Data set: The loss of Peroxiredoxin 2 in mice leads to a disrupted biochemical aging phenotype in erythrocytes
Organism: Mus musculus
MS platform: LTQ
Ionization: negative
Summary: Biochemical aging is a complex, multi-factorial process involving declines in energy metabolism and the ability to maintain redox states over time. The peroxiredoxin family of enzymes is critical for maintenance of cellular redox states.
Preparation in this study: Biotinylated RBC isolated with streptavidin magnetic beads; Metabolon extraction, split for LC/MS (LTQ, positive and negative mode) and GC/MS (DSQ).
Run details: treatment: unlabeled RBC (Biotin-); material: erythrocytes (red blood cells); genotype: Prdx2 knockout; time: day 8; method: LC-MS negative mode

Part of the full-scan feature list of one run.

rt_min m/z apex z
5.83 340.7 3.9e3 -
5.83 677.6 3.6e3 -
5.84 653.1 8.5e3 -
5.84 188.2 8.1e3 -
5.84 475.6 7.2e3 -
5.84 267.3 6.3e3 -
5.84 722.5 6.1e3 -
5.84 421.5 6.0e3 -
5.84 408.1 5.0e3 -
5.84 562.5 4.8e3 -
5.84 365.4 4.6e3 -
5.84 563.6 4.0e3 -
5.84 578.7 3.8e3 -
5.84 843.4 3.6e3 -
5.84 682.6 3.1e3 -
5.85 535.8 1.0e4 -
5.85 665.6 9.0e3 -
5.85 662.7 8.9e3 -
5.85 663.7 6.5e3 -
5.85 695.7 5.2e3 -
5.85 402.3 5.1e3 -
5.85 776.5 4.9e3 -
5.85 804.3 4.7e3 -
5.85 449.4 4.1e3 -
5.85 428.9 3.8e3 -
5.85 322.6 3.7e3 -
5.85 705.9 3.5e3 -
5.85 534.4 2.7e3 -
5.85 746.6 1.1e4 -
5.85 441.3 7.2e3 -
5.85 636.7 6.4e3 -
5.85 275.2 4.3e3 -
5.85 384.4 3.8e3 -
5.85 841.5 3.5e3 -
5.85 416.1 3.4e3 -
5.85 361.5 3.0e3 -
5.85 362.5 2.9e3 -
5.85 901.8 2.4e3 -
5.85 712.4 2.2e3 -
5.86 635.7 9.1e3 -
5.86 845.5 8.8e3 -
5.86 251.3 6.9e3 -
5.86 610.4 5.8e3 -
5.86 217.1 5.6e3 -
5.86 389.2 4.7e3 -
5.86 342.4 4.1e3 -
5.86 287.3 3.8e3 -
5.86 849.3 3.3e3 -
5.86 905.6 2.1e3 -
5.87 666.0 1.1e4 -
5.87 397.6 1.1e4 -
5.87 233.3 8.9e3 -
5.87 837.4 8.1e3 -
5.87 169.2 7.8e3 -
5.87 507.2 7.0e3 -
5.87 764.0 5.5e3 -
5.87 401.4 4.9e3 -
5.87 752.0 4.7e3 -
5.87 754.4 3.2e3 -
5.87 388.4 3.0e3 -
5.87 427.3 2.1e3 -
5.87 653.6 6.9e3 -
5.87 691.6 6.6e3 -
5.87 130.2 5.9e3 -
5.87 881.9 4.9e3 1
5.87 606.5 4.7e3 -
5.87 305.3 4.2e3 -
5.87 378.5 3.6e3 -
5.87 377.3 3.2e3 -
5.87 703.5 3.1e3 -
5.87 656.6 3.1e3 -
5.87 781.6 2.1e3 -
5.88 411.4 1.2e4 -
5.88 398.9 1.0e4 -
5.88 420.5 9.5e3 -
5.88 393.4 7.0e3 -
5.88 348.5 6.8e3 -
5.88 693.5 4.9e3 -
5.88 360.7 4.3e3 -
5.88 694.3 4.3e3 -
5.88 323.3 3.9e3 -
5.88 608.8 3.0e3 -
5.89 848.2 1.1e4 -
5.89 519.6 1.0e4 -
5.89 856.3 9.6e3 -
5.89 392.3 8.3e3 -
5.89 787.5 7.6e3 -
5.89 807.2 7.1e3 -
5.89 525.0 6.1e3 -
5.89 771.6 5.1e3 -
5.89 210.1 5.0e3 -
5.89 379.3 5.0e3 -
5.89 641.0 4.7e3 -
5.89 126.1 4.6e3 -
5.89 194.3 4.3e3 -
5.89 493.3 4.1e3 -
5.89 534.6 3.9e3 -
5.89 373.3 1.2e4 1
5.89 477.4 7.7e3 -
5.89 369.3 6.2e3 -
